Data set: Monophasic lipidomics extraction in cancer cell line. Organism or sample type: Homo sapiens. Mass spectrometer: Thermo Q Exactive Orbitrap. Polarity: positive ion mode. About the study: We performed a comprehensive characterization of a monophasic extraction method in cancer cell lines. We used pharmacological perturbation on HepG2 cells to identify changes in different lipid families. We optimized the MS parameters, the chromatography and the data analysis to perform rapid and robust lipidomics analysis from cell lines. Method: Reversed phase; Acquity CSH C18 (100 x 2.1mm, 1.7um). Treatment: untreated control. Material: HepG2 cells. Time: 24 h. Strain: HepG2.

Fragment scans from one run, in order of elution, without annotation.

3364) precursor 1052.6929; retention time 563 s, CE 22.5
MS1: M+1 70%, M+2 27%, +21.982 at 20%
peak_list <- data.frame(mz_values = c(72.906, 189.238, 252.268, 264.268, 282.280, 324.687, 525.264, 582.344, 600.609, 612.605, 614.630, 630.513, 630.617, 792.671, 807.322, 917.391, 954.723, 1023.013),
  intensity_values = c(2, 2, 3, 100, 10, 3, 2, 2, 3, 13, 3, 3, 59, 4, 3, 3, 26, 2))

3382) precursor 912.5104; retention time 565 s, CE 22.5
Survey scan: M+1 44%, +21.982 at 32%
peak_list <- data.frame(mz_values = c(134.040, 159.834, 814.384, 814.533),
  intensity_values = c(2, 2, 3, 100))

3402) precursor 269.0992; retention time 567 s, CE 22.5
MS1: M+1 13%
peak_list <- data.frame(mz_values = c(54.943, 116.143, 129.002, 149.023, 153.105, 164.980, 269.099),
  intensity_values = c(1, 3, 1, 5, 2, 1, 100))

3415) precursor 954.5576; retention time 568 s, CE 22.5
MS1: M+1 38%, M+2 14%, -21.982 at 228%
peak_list <- data.frame(mz_values = c(81.950, 86.096, 91.909, 348.203, 401.241, 651.530, 775.523, 804.335, 833.699, 834.597),
  intensity_values = c(9, 8, 9, 11, 8, 56, 40, 10, 10, 100))

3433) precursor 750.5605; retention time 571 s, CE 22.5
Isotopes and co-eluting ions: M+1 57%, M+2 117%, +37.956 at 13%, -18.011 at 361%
peak_list <- data.frame(mz_values = c(88.112, 184.073),
  intensity_values = c(100, 3))

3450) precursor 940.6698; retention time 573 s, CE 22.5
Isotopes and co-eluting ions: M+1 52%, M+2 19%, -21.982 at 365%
peak_list <- data.frame(mz_values = c(184.074, 301.996, 325.796, 734.503, 752.937, 906.146, 940.668),
  intensity_values = c(3, 1, 2, 2, 2, 2, 100))

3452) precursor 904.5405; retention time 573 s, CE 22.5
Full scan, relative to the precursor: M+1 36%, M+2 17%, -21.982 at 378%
peak_list <- data.frame(mz_values = c(71.084, 86.096, 146.982, 184.073, 330.072, 424.950, 601.514, 650.049, 725.510, 784.583),
  intensity_values = c(5, 8, 30, 38, 7, 6, 33, 7, 45, 100))

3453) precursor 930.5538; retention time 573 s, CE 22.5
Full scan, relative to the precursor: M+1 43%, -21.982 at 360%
peak_list <- data.frame(mz_values = c(86.097, 90.067, 107.026, 146.982, 297.068, 553.794, 588.628, 605.554, 627.528, 679.309, 733.889, 751.528, 810.600),
  intensity_values = c(6, 5, 5, 18, 5, 5, 5, 6, 35, 6, 6, 43, 100))

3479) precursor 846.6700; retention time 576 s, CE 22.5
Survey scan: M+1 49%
peak_list <- data.frame(mz_values = c(63.956, 79.971, 184.073, 250.286, 277.805, 409.447, 527.650, 705.574, 788.611),
  intensity_values = c(2, 2, 100, 3, 3, 3, 3, 6, 21))

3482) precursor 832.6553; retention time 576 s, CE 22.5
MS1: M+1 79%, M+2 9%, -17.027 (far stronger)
peak_list <- data.frame(mz_values = c(184.073, 410.198, 788.611),
  intensity_values = c(100, 2, 20))

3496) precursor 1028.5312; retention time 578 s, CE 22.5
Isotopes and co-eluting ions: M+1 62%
peak_list <- data.frame(mz_values = c(80.905, 508.092, 551.133, 614.048, 701.964, 751.522, 810.598, 930.542),
  intensity_values = c(7, 6, 7, 7, 7, 24, 100, 9))

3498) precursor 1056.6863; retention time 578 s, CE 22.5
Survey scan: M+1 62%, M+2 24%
peak_list <- data.frame(mz_values = c(154.950, 198.852, 252.269, 264.268, 282.279, 431.962, 464.438, 555.496, 604.596, 616.602, 634.616, 958.706),
  intensity_values = c(6, 7, 11, 84, 9, 8, 7, 7, 12, 100, 72, 26))

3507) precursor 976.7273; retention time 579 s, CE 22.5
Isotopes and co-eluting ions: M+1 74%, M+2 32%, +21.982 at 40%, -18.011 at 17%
peak_list <- data.frame(mz_values = c(92.997, 137.152, 139.077, 161.027, 250.253, 264.268, 555.404, 562.876, 604.602, 616.603, 618.605, 634.615, 810.601, 909.062),
  intensity_values = c(8, 8, 7, 9, 10, 100, 9, 9, 35, 85, 11, 88, 12, 9))

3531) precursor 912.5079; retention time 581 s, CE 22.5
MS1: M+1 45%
peak_list <- data.frame(mz_values = c(592.032, 634.763, 744.413, 814.385, 814.534),
  intensity_values = c(2, 2, 2, 3, 100))

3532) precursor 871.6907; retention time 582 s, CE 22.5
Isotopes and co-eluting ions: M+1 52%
peak_list <- data.frame(mz_values = c(102.128, 106.878, 341.304, 377.221, 629.550, 684.362, 707.405),
  intensity_values = c(100, 4, 14, 4, 64, 4, 5))

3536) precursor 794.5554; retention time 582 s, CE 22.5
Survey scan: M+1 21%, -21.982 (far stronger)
peak_list <- data.frame(mz_values = c(73.083, 120.966, 132.138, 164.008, 165.012, 184.073, 261.209, 278.099, 297.298, 628.366, 631.456, 631.555, 651.530, 652.542, 653.540, 751.517),
  intensity_values = c(3, 18, 11, 71, 4, 6, 4, 3, 3, 3, 4, 7, 13, 27, 100, 46))

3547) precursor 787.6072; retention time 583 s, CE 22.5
peak_list <- data.frame(mz_values = c(184.073, 185.077, 186.078),
  intensity_values = c(100, 12, 4))

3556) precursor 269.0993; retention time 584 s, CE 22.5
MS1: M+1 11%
peak_list <- data.frame(mz_values = c(55.000, 116.143, 118.948, 149.023, 269.099),
  intensity_values = c(1, 2, 1, 3, 100))

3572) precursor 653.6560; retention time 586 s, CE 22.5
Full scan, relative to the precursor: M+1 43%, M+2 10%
peak_list <- data.frame(mz_values = c(60.081, 88.112, 91.236),
  intensity_values = c(3, 100, 3))

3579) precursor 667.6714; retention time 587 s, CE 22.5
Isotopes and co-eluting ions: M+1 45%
peak_list <- data.frame(mz_values = c(60.081, 102.128),
  intensity_values = c(2, 100))

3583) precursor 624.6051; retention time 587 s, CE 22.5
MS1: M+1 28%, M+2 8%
peak_list <- data.frame(mz_values = c(59.061, 68.921, 71.916, 88.112, 146.952, 353.984, 411.854, 422.066, 572.328),
  intensity_values = c(100, 3, 3, 4, 3, 3, 3, 3, 3))

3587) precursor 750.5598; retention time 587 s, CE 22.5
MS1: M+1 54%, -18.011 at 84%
peak_list <- data.frame(mz_values = c(88.112),
  intensity_values = c(100))

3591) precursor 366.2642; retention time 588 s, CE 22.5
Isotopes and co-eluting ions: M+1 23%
peak_list <- data.frame(mz_values = c(88.112, 91.234),
  intensity_values = c(100, 4))

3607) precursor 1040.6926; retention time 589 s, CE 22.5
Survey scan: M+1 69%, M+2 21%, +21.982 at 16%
peak_list <- data.frame(mz_values = c(144.163, 180.858, 194.153, 252.268, 253.987, 264.269, 282.280, 518.938, 600.606, 618.619, 672.244, 752.056, 780.673, 919.019, 942.727),
  intensity_values = c(5, 5, 4, 7, 5, 100, 7, 6, 26, 65, 6, 6, 6, 5, 37))

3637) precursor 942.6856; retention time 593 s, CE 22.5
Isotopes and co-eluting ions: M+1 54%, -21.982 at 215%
peak_list <- data.frame(mz_values = c(84.975, 88.019, 104.091, 184.074, 724.247, 727.262, 766.073, 942.685),
  intensity_values = c(3, 3, 3, 7, 4, 5, 4, 100))

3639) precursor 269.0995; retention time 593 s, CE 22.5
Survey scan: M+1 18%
peak_list <- data.frame(mz_values = c(52.898, 61.005, 63.967, 69.890, 72.980, 97.914, 116.143, 130.934, 149.023, 183.796, 212.114, 269.099),
  intensity_values = c(1, 1, 1, 1, 1, 1, 4, 1, 2, 2, 2, 100))

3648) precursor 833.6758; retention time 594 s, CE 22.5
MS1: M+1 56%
peak_list <- data.frame(mz_values = c(88.112, 88.999, 184.073, 451.310, 539.440, 546.413, 589.266, 605.550, 648.594, 817.775),
  intensity_values = c(32, 3, 9, 5, 4, 5, 5, 100, 5, 5))

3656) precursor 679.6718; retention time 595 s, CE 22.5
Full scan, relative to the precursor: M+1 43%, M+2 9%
peak_list <- data.frame(mz_values = c(60.081, 88.112, 262.254),
  intensity_values = c(3, 100, 3))

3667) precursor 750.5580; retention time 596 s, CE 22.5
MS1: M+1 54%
peak_list <- data.frame(mz_values = c(88.112, 242.823, 293.937, 609.562),
  intensity_values = c(100, 2, 2, 3))

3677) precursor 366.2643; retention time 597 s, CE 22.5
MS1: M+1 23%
peak_list <- data.frame(mz_values = c(88.112, 91.236),
  intensity_values = c(100, 4))

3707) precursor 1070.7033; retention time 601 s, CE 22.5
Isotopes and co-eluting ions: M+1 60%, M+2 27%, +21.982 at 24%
peak_list <- data.frame(mz_values = c(99.026, 102.003, 174.826, 211.204, 252.269, 254.253, 264.269, 282.280, 378.956, 384.382, 397.974, 447.746, 618.619, 630.618, 632.631, 648.628, 677.369, 722.181, 776.124, 810.684, 972.728),
  intensity_values = c(3, 4, 4, 4, 17, 3, 85, 4, 4, 6, 4, 4, 22, 100, 14, 65, 4, 4, 4, 5, 17))

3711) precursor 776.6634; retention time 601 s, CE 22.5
peak_list <- data.frame(mz_values = c(102.128, 184.073, 185.077, 186.078),
  intensity_values = c(3, 100, 13, 11))

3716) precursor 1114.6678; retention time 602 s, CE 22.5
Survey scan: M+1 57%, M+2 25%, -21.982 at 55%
peak_list <- data.frame(mz_values = c(123.853, 204.080, 208.790, 464.350, 533.781, 821.031, 850.678, 958.292, 1005.114, 1114.664),
  intensity_values = c(4, 2, 2, 3, 3, 2, 2, 3, 3, 100))

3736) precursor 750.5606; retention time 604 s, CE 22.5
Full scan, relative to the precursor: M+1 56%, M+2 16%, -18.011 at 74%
peak_list <- data.frame(mz_values = c(88.112, 184.074, 185.079, 655.962),
  intensity_values = c(100, 26, 3, 2))

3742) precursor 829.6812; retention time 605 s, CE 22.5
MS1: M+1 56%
peak_list <- data.frame(mz_values = c(184.073, 185.077),
  intensity_values = c(100, 3))

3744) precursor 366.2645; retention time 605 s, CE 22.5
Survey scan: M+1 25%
peak_list <- data.frame(mz_values = c(88.112),
  intensity_values = c(100))

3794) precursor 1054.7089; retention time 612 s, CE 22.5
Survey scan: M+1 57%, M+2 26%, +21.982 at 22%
peak_list <- data.frame(mz_values = c(252.270, 261.213, 264.269, 282.280, 354.380, 469.714, 477.466, 614.621, 632.633, 920.951, 956.747),
  intensity_values = c(6, 5, 100, 7, 4, 5, 4, 29, 58, 4, 29))

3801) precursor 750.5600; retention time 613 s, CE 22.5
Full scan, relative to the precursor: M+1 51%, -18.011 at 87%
peak_list <- data.frame(mz_values = c(88.112, 102.128, 399.893, 562.498),
  intensity_values = c(100, 14, 2, 2))

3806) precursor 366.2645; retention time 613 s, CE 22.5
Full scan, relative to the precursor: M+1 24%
peak_list <- data.frame(mz_values = c(88.112, 91.237),
  intensity_values = c(100, 3))

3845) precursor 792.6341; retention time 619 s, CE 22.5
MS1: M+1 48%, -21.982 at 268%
peak_list <- data.frame(mz_values = c(88.112, 102.128, 184.075, 464.838, 489.809, 768.994, 778.833, 792.633),
  intensity_values = c(8, 4, 6, 3, 4, 4, 4, 100))

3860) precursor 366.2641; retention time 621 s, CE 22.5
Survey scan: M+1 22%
peak_list <- data.frame(mz_values = c(88.112, 91.236),
  intensity_values = c(100, 3))

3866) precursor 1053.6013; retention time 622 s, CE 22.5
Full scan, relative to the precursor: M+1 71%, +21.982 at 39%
peak_list <- data.frame(mz_values = c(86.096, 110.876, 174.195, 184.073, 196.056, 198.151, 364.264, 478.354, 652.603, 776.592, 835.666, 836.666),
  intensity_values = c(3, 2, 3, 3, 3, 2, 3, 3, 21, 44, 100, 4))

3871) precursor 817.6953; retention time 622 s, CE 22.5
peak_list <- data.frame(mz_values = c(184.073, 185.077, 186.078),
  intensity_values = c(100, 17, 6))

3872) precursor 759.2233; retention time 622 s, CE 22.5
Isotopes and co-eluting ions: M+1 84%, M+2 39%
peak_list <- data.frame(mz_values = c(86.063, 88.113, 149.046, 184.074, 185.076, 221.086, 225.042, 230.222, 239.093, 281.050, 299.061, 300.063, 355.069, 356.072, 359.030, 360.028, 416.037, 429.088, 430.092, 461.018, 504.108),
  intensity_values = c(4, 4, 4, 100, 4, 5, 5, 5, 8, 8, 62, 21, 8, 6, 20, 8, 7, 9, 4, 5, 7))

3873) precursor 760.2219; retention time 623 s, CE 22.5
peak_list <- data.frame(mz_values = c(184.073, 299.062, 300.063, 301.060, 359.028, 417.035, 619.563),
  intensity_values = c(100, 8, 2, 7, 5, 2, 3))

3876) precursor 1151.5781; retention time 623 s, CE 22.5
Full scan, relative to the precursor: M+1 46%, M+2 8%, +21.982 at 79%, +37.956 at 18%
peak_list <- data.frame(mz_values = c(86.975, 87.055, 335.359, 384.732, 390.837, 406.394, 584.640, 589.850, 776.593, 835.666, 955.615),
  intensity_values = c(4, 3, 4, 4, 4, 4, 4, 4, 35, 100, 14))

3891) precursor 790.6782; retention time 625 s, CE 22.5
peak_list <- data.frame(mz_values = c(184.073, 185.077, 186.078),
  intensity_values = c(100, 13, 9))

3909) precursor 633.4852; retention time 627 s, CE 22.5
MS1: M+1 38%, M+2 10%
peak_list <- data.frame(mz_values = c(74.970, 120.068, 262.252, 327.007, 462.943, 588.073, 592.498, 633.492),
  intensity_values = c(60, 67, 100, 66, 59, 77, 85, 76))

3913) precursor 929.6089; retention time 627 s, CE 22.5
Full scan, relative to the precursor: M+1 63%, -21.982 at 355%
peak_list <- data.frame(mz_values = c(86.097, 184.074, 224.975, 264.269, 285.903, 317.666, 399.666, 536.120, 585.358, 626.584, 733.460, 750.576, 774.786, 783.348, 809.507, 809.650, 822.692),
  intensity_values = c(9, 9, 4, 6, 5, 4, 5, 5, 5, 30, 6, 81, 5, 5, 7, 100, 6))

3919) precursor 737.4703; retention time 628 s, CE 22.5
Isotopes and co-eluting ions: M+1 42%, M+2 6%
peak_list <- data.frame(mz_values = c(142.948, 617.510),
  intensity_values = c(100, 9))

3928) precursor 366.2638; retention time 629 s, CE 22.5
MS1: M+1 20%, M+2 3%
peak_list <- data.frame(mz_values = c(88.112, 91.232),
  intensity_values = c(100, 3))
